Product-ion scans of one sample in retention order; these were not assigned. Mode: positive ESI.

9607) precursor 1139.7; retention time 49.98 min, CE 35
879.6 16
914.4 21
982.6 11
1010.4 58
1053.5 55
1081.5 999
1082.6 75
1111.5 24
1121.5 389
1122.5 30

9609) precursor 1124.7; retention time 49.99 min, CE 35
863.5 31
864.4 41
899.6 20
948.8 16
949.6 32
967.6 18
994.4 54
995.5 91
1037.5 26
1038.6 67
1065.5 475
1066.6 999
1067.7 69
1095.5 17
1096.6 46
1105.6 96
1106.6 280
1107.6 19

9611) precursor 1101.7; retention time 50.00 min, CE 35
339.2 62
391.3 37
485.3 188
486.3 92
504.1 31
514.2 40
536.1 25
607.2 115
632.2 34
637.5 24
647.3 243
665.2 999
745.2 44
891.3 54
892.3 59
970.4 56
1043.3 171
1083.5 250

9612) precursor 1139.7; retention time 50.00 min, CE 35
879.4 19
914.6 22
1010.4 62
1053.5 46
1077.6 14
1081.5 999
1082.5 74
1111.5 30
1121.5 368
1122.5 29

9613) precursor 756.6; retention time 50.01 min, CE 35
219.4 193
351.7 154
467.9 107
478.3 930
496.6 405
500.3 999
531.3 118
573.6 637
594.1 190
614.6 171
615.6 289
669.4 193
681.6 79
697.4 98
712.5 162
737.7 661
738.5 627

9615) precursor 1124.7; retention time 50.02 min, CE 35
863.5 33
864.4 39
898.6 15
899.6 16
949.6 19
994.5 63
995.5 85
1037.7 42
1038.6 62
1062.7 17
1065.5 694
1066.5 999
1067.5 65
1095.6 23
1096.6 39
1105.7 188
1106.6 227
1107.5 17

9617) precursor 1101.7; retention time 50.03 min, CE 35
339.2 65
372.2 37
391.3 54
485.3 209
486.3 101
504.1 48
598.4 44
607.3 115
632.2 48
647.2 320
665.3 999
891.3 72
892.2 40
970.4 71
988.3 47
1042.9 51
1043.5 103
1083.4 276

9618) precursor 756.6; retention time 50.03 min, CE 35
255.3 347
270.3 160
415.1 194
441.4 186
471.4 165
474.4 250
478.4 560
483.4 449
496.3 980
499.8 400
500.5 999
518.1 378
521.7 206
615.6 749
655.3 174
697.4 282
737.5 469
738.8 527

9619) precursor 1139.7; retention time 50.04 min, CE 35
879.4 20
914.5 16
1010.4 49
1053.5 56
1081.5 999
1082.5 103
1111.5 25
1121.5 366
1122.6 41

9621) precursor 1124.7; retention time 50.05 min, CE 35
863.6 35
864.6 31
898.5 20
899.5 19
948.6 20
949.6 26
994.5 72
995.5 83
1037.5 53
1038.5 61
1062.7 18
1065.6 861
1066.6 999
1067.6 46
1095.5 29
1096.6 36
1105.6 203
1106.6 276

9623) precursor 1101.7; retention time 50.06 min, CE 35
339.0 63
391.2 63
485.2 191
486.2 91
504.3 49
598.4 36
607.3 89
632.2 38
647.2 242
665.3 999
712.5 28
891.4 30
892.4 48
970.4 44
988.4 33
1043.3 143
1073.6 29
1083.4 202

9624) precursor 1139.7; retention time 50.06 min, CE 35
879.4 18
914.5 24
1010.4 52
1053.5 51
1081.5 999
1082.5 68
1111.5 20
1121.5 380
1122.6 37

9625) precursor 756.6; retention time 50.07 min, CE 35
279.2 198
285.4 163
346.4 159
375.5 188
389.4 226
399.1 179
463.2 206
478.1 466
496.2 526
500.4 999
515.6 236
521.5 138
573.5 206
614.5 152
615.6 206
636.4 155
638.7 186
704.4 160

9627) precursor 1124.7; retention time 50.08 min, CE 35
863.6 20
864.5 29
898.5 14
899.6 20
949.6 25
994.5 51
995.5 78
1037.7 23
1038.6 58
1062.7 17
1065.5 434
1066.5 999
1067.6 61
1095.9 15
1096.6 33
1105.6 85
1106.6 267
1107.6 17

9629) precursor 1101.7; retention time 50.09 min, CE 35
339.3 90
372.2 40
391.4 38
485.3 170
486.3 66
496.3 35
504.1 38
514.2 41
598.3 34
607.2 110
647.3 350
665.2 999
891.2 38
892.3 68
970.3 61
988.4 63
1043.3 150
1083.6 312

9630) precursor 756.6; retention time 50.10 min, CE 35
243.0 153
369.1 196
428.7 159
443.9 248
460.7 220
462.5 148
478.5 893
496.5 999
500.6 633
513.3 205
530.4 186
532.5 250
544.6 237
613.9 261
615.5 925
625.4 221
658.6 220
737.2 254

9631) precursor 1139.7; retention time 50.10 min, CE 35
879.4 18
914.4 16
1010.5 54
1053.6 45
1081.5 999
1082.5 72
1111.6 29
1121.5 373
1122.5 31

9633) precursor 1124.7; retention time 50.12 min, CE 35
863.4 18
864.4 35
899.5 14
912.5 11
949.6 27
967.5 16
994.6 20
995.6 89
1037.7 19
1038.6 58
1062.5 26
1065.8 296
1066.6 999
1067.7 84
1096.5 39
1105.7 51
1106.6 260
1107.6 25

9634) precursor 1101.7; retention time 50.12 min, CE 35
339.1 62
357.1 32
372.2 26
391.2 43
485.3 175
486.2 94
504.2 43
607.3 113
637.2 21
647.4 207
665.3 999
745.4 28
891.3 68
892.2 64
970.4 33
988.3 55
1043.4 103
1083.5 259

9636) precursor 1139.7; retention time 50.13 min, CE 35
879.4 18
914.4 12
1010.5 45
1053.5 48
1081.5 999
1082.5 104
1111.5 24
1121.5 388
1122.5 46

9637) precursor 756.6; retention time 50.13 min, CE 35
303.5 80
341.5 118
359.6 213
424.2 99
477.7 110
478.4 272
496.3 999
500.3 688
520.5 109
544.7 105
573.7 115
591.4 66
614.7 184
615.3 131
655.5 143
699.4 165
712.6 92
738.5 336

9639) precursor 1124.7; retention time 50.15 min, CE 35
863.5 25
864.5 35
898.5 15
899.5 17
948.7 18
949.6 21
994.7 43
995.7 73
1037.6 23
1038.6 58
1062.5 17
1065.6 393
1066.5 999
1067.6 53
1095.5 15
1096.6 32
1105.6 100
1106.6 266

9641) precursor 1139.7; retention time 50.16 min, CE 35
879.5 18
914.4 18
1010.5 66
1037.5 13
1053.5 47
1077.4 13
1081.5 999
1082.5 102
1111.5 28
1121.5 385
1122.6 35

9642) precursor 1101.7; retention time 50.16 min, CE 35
339.2 47
372.1 41
391.2 41
485.2 212
486.2 127
504.2 58
514.3 40
536.2 27
607.4 118
632.2 50
647.3 330
665.2 999
874.4 33
892.4 46
970.3 34
988.5 34
1043.3 200
1083.4 240

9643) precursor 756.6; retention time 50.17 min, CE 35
296.9 63
320.4 79
378.6 84
387.8 88
465.0 70
473.9 242
478.3 764
496.3 999
500.4 463
527.1 79
536.3 63
573.4 128
592.4 73
599.6 152
614.4 126
615.4 243
698.2 87
709.5 66

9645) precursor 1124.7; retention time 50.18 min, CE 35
863.4 31
864.4 39
898.6 17
899.6 16
948.5 15
949.7 22
994.6 60
995.6 82
1037.6 39
1038.6 62
1062.7 18
1065.6 642
1066.5 999
1067.5 46
1095.5 19
1096.6 32
1105.6 146
1106.6 266

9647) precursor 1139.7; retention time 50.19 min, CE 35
914.5 16
1010.5 48
1053.5 44
1081.5 999
1082.5 96
1111.6 21
1121.5 366
1122.6 44

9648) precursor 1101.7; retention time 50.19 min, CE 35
339.1 39
357.3 44
485.3 148
486.3 113
504.3 69
514.3 42
536.2 53
598.3 51
607.2 129
647.3 336
665.2 999
834.4 37
891.3 93
892.3 62
970.4 51
988.5 47
1043.3 203
1083.4 215

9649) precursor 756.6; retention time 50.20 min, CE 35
294.2 223
307.5 100
407.3 125
450.5 140
478.4 347
489.0 116
496.6 578
499.9 439
500.5 999
502.0 73
505.5 77
518.7 73
557.2 220
614.4 259
615.1 99
615.8 64
643.5 139
739.7 88

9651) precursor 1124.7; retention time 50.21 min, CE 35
863.4 27
864.4 34
899.5 15
948.5 16
949.5 28
994.5 62
995.5 77
1037.7 45
1038.6 49
1062.7 21
1065.5 588
1066.5 999
1067.5 69
1095.6 20
1096.6 34
1105.6 141
1106.6 271
1107.6 27

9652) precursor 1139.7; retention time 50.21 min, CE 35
879.3 17
914.6 15
1010.5 49
1053.5 52
1077.6 12
1081.5 999
1082.5 65
1111.6 26
1121.5 361
1122.6 31

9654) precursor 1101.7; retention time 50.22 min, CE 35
339.3 84
372.2 40
391.3 35
485.2 216
486.3 93
504.2 35
536.3 35
607.2 112
619.3 29
647.2 288
665.2 999
745.3 37
891.3 50
892.4 69
970.4 44
988.4 49
1043.4 174
1083.6 250

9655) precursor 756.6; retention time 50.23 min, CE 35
391.4 151
407.5 138
437.4 227
450.4 158
458.4 135
478.3 883
496.4 640
500.2 999
528.3 221
573.4 346
593.2 210
614.4 272
615.3 179
656.7 219
697.2 195
737.6 161
738.3 165
740.3 255

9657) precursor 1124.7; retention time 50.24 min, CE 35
863.5 25
864.5 31
882.5 14
899.5 18
949.6 19
994.6 29
995.6 85
1037.5 15
1038.6 73
1062.7 22
1065.7 396
1066.6 999
1067.6 96
1095.6 16
1096.6 34
1105.8 85
1106.6 254
1107.7 24

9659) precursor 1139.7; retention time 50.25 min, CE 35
879.3 24
914.4 14
1010.4 47
1053.5 46
1081.5 999
1082.5 78
1111.5 27
1121.5 407
1122.5 28

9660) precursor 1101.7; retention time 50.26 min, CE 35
339.2 55
357.2 26
391.1 42
485.3 163
486.3 49
504.2 55
514.3 44
607.3 93
632.2 28
647.2 264
665.2 999
745.3 49
873.8 29
891.3 48
892.3 55
970.5 26
1043.4 197
1083.5 219

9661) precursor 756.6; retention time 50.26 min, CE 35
359.3 159
386.5 172
389.1 192
399.7 216
441.1 196
478.2 932
496.3 988
500.3 999
547.1 211
611.2 199
613.5 159
615.4 953
693.3 300
694.4 172
702.1 165
710.4 250
712.1 147
737.6 219

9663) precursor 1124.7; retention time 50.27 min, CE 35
863.4 29
864.4 31
899.5 15
912.5 13
949.5 28
994.5 35
995.6 88
1037.7 29
1038.6 57
1062.8 20
1065.6 370
1066.6 999
1067.6 52
1095.6 13
1096.6 27
1105.7 104
1106.6 247
1107.6 20

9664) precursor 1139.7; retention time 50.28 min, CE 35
879.3 27
914.4 17
1010.5 39
1053.4 50
1081.5 999
1082.5 120
1111.6 27
1121.5 413
1122.6 52

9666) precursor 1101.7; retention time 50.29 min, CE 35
339.1 55
391.3 32
485.2 215
486.3 76
504.3 38
514.2 44
598.4 42
607.3 145
619.4 32
647.3 289
665.3 999
745.4 33
891.4 57
892.3 61
970.4 50
988.4 47
1043.3 134
1083.6 269

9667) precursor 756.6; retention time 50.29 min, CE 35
259.1 121
302.4 111
359.3 136
399.7 94
403.3 103
449.1 90
472.4 140
478.3 311
496.2 999
500.2 560
507.4 172
518.6 134
559.8 123
602.2 156
614.8 517
631.3 115
683.2 89
737.1 86

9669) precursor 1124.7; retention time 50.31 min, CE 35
863.5 21
864.4 31
898.3 15
899.4 17
949.5 30
994.5 44
995.6 81
1037.8 32
1038.6 56
1062.7 28
1065.5 443
1066.6 999
1067.7 75
1095.6 18
1096.7 30
1105.7 121
1106.6 219
1107.6 21

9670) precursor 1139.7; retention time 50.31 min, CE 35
879.4 19
914.4 20
982.5 11
1010.5 59
1053.6 53
1077.6 10
1081.5 999
1082.5 97
1111.6 22
1121.5 387
1122.6 35

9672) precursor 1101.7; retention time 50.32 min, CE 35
339.3 54
372.1 32
391.3 37
485.3 144
486.3 116
504.4 60
514.3 40
598.4 43
607.4 87
632.3 40
647.2 280
665.3 999
745.3 41
891.4 70
892.3 33
970.4 37
1043.3 118
1083.6 254

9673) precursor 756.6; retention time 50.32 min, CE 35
377.3 212
417.4 176
419.2 240
472.2 183
478.5 661
496.3 840
500.4 999
501.6 254
545.3 204
573.4 666
615.4 611
656.1 228
657.3 180
711.0 275
721.6 254
724.3 212
737.6 940
738.5 430

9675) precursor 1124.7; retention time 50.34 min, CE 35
863.6 20
864.5 33
899.5 22
949.6 20
994.5 25
995.5 102
1022.6 11
1037.7 12
1038.5 57
1062.8 11
1065.7 236
1066.6 999
1067.5 64
1096.6 31
1105.7 31
1106.6 257
1107.7 21

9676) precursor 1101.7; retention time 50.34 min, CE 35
339.3 31
391.3 37
485.2 184
486.1 106
504.3 37
598.3 31
607.2 115
632.3 45
647.2 271
665.3 999
745.3 39
833.6 32
891.3 52
892.4 58
970.5 29
988.4 31
1043.3 190
1083.6 205

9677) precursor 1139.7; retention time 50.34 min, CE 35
879.4 14
914.4 19
982.5 11
1010.5 46
1053.5 58
1081.5 999
1082.6 98
1111.6 25
1121.5 374
1122.5 37

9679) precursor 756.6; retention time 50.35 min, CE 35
336.6 205
367.3 191
390.1 494
471.5 253
474.0 175
475.3 206
478.5 999
492.3 186
496.2 312
497.6 185
500.3 743
504.2 279
518.1 398
582.5 204
599.5 204
614.5 855
615.5 767
738.6 342

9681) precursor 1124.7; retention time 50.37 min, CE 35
863.4 46
864.5 38
881.5 18
898.5 19
948.5 22
949.5 24
994.6 85
995.6 80
1037.6 49
1038.6 68
1062.6 24
1065.6 955
1066.6 999
1067.5 46
1095.5 25
1096.6 36
1105.5 223
1106.5 271

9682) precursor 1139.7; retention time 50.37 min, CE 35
879.4 14
914.4 12
1010.4 51
1053.5 49
1081.5 999
1082.5 115
1111.5 23
1121.5 405
1122.6 38

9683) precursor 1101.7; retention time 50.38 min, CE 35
339.2 88
357.3 30
391.2 41
485.3 152
486.3 71
504.2 81
514.1 38
607.1 106
632.3 50
647.4 273
665.2 999
874.4 29
891.3 40
892.5 30
970.5 32
988.3 45
1043.4 164
1083.5 262

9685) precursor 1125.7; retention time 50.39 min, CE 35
864.4 25
865.4 30
883.6 12
900.6 15
950.7 20
968.7 11
995.6 43
996.5 68
1038.6 21
1039.6 63
1063.7 21
1066.5 321
1067.5 999
1068.6 54
1097.6 28
1106.7 76
1107.6 259
1108.6 15

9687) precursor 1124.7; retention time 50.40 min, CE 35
863.4 38
864.4 39
898.5 23
948.6 20
949.5 21
994.6 82
995.6 74
1037.6 50
1038.6 68
1061.7 15
1062.7 22
1065.6 896
1066.6 999
1067.5 52
1095.5 27
1096.5 30
1105.5 196
1106.6 267

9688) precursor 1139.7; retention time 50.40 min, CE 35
879.4 17
914.5 17
1010.6 42
1053.5 54
1081.5 999
1082.5 82
1093.6 10
1111.5 25
1121.5 400
1122.6 34

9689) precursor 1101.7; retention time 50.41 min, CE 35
339.2 44
391.3 55
485.2 186
486.3 72
496.3 32
514.3 58
598.5 44
607.3 115
632.3 58
647.2 351
665.2 999
873.7 31
891.5 49
892.4 41
970.4 67
988.3 53
1043.3 161
1083.5 288

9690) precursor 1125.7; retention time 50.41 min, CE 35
864.7 19
865.6 24
900.6 12
950.7 22
968.6 14
995.6 34
996.6 69
1038.7 14
1039.5 61
1063.7 24
1066.0 42
1066.9 215
1067.6 999
1068.7 44
1079.6 14
1097.6 38
1107.6 301
1108.6 18

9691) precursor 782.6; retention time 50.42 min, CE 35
262.1 25
355.4 99
359.5 22
424.3 32
441.2 17
500.4 52
502.3 80
504.5 28
520.3 92
542.5 18
599.5 62
641.3 999
641.9 36
707.9 47
719.5 17
722.4 36
723.5 84
764.7 32

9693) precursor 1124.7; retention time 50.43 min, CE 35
863.5 45
864.5 33
898.4 24
899.5 19
948.6 26
949.6 28
994.5 84
995.5 84
1037.5 51
1038.6 57
1061.6 20
1065.5 911
1066.6 999
1067.6 41
1095.5 29
1096.5 36
1105.6 222
1106.6 245

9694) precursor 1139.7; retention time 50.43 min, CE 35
879.5 17
914.5 20
1010.4 47
1053.6 40
1077.6 10
1081.5 999
1082.5 81
1111.5 26
1121.5 370
1122.6 27

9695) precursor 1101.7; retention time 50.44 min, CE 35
339.1 73
391.3 49
485.3 200
486.2 111
504.1 52
514.1 50
598.3 63
607.2 118
632.3 27
647.2 324
665.2 999
745.4 32
833.3 28
834.5 25
891.4 76
892.4 63
1043.4 188
1083.4 276

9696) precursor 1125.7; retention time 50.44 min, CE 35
863.4 12
864.5 31
865.4 19
899.6 15
949.6 21
994.8 16
995.7 72
996.7 45
1038.6 48
1039.6 38
1062.7 16
1066.6 999
1067.6 568
1068.5 14
1096.6 33
1097.6 19
1106.6 237
1107.6 165

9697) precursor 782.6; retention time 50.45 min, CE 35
319.1 51
338.8 26
355.3 113
374.0 27
467.5 25
502.3 136
504.3 33
520.1 107
522.2 24
527.5 41
588.6 23
598.6 27
641.5 999
671.2 30
722.5 125
723.1 50
763.8 27
764.6 33

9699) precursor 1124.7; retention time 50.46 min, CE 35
863.5 25
864.5 29
899.5 15
948.5 12
949.6 23
994.6 42
995.5 87
1037.5 21
1038.5 54
1062.7 19
1065.6 362
1066.5 999
1067.5 77
1095.7 15
1096.6 28
1105.5 78
1106.6 255
1107.6 17

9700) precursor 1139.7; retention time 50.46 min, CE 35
879.5 18
914.4 18
927.6 10
1010.5 56
1053.6 42
1054.5 10
1081.5 999
1082.6 111
1111.5 28
1121.5 396
1122.6 38

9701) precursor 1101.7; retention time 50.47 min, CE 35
339.3 57
372.3 39
485.3 134
486.2 75
496.3 39
504.3 45
536.2 48
607.2 131
632.1 47
647.2 249
665.3 999
834.5 28
891.3 53
892.2 46
970.3 73
988.3 38
1043.4 107
1083.5 258

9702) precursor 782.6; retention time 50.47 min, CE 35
326.3 26
336.4 45
355.3 320
359.4 40
387.1 51
393.0 24
424.6 38
481.6 24
500.2 32
502.4 217
504.6 32
509.4 31
520.5 128
599.2 43
641.5 999
648.1 56
710.5 30
723.5 139

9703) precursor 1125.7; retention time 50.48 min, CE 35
864.5 36
865.6 25
899.4 22
949.6 20
950.6 20
995.6 70
996.5 70
1038.6 50
1039.6 59
1062.6 18
1063.6 21
1066.5 999
1067.5 876
1068.7 26
1096.7 38
1097.7 28
1106.6 214
1107.6 242

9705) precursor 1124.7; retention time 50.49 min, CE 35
863.5 30
864.5 30
881.4 15
899.5 15
949.6 29
994.5 45
995.5 83
1037.5 25
1038.5 58
1062.7 17
1065.6 462
1066.6 999
1067.6 79
1095.5 16
1096.6 36
1105.5 103
1106.6 281
1107.6 15

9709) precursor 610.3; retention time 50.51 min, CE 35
174.1 36
195.1 165
224.3 26
236.2 93
365.2 131
366.2 51
368.2 90
397.2 940
398.2 261
434.2 32
436.1 138
437.3 27
448.2 999
449.3 265
577.2 217
578.2 87
591.2 28
592.2 28

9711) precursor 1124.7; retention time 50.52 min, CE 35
863.3 42
864.5 29
898.5 23
899.5 19
948.5 21
949.6 17
994.6 84
995.6 71
1037.7 58
1038.6 52
1062.7 18
1065.6 999
1066.6 885
1067.6 32
1095.6 34
1096.7 31
1105.6 245
1106.6 235

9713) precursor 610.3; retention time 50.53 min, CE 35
174.2 34
195.1 167
236.1 80
336.3 34
365.2 137
366.3 46
368.2 120
369.2 26
397.2 947
398.3 225
434.2 32
436.1 132
448.1 999
449.2 236
577.2 220
578.2 75
591.2 31
592.2 30

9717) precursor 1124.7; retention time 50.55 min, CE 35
863.4 25
864.5 46
899.6 28
912.7 12
948.7 13
949.6 21
994.6 48
995.6 84
1037.6 29
1038.6 68
1062.6 24
1065.6 523
1066.5 999
1067.6 72
1096.5 33
1105.6 94
1106.6 285
1107.5 16

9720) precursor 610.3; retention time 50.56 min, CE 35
174.2 29
195.1 170
224.3 28
236.2 90
336.1 29
365.2 127
366.3 51
368.2 100
397.2 937
398.2 215
434.2 35
436.2 133
437.2 26
448.2 999
449.2 253
577.3 220
578.3 78
592.2 31

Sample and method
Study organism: Spinacia oleracea
MS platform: LTQ-FT (Thermo Fisher Scientific)
Sample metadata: treatment: normal film; tissue: leaf; cultivar: Wasesaradaakari
Repository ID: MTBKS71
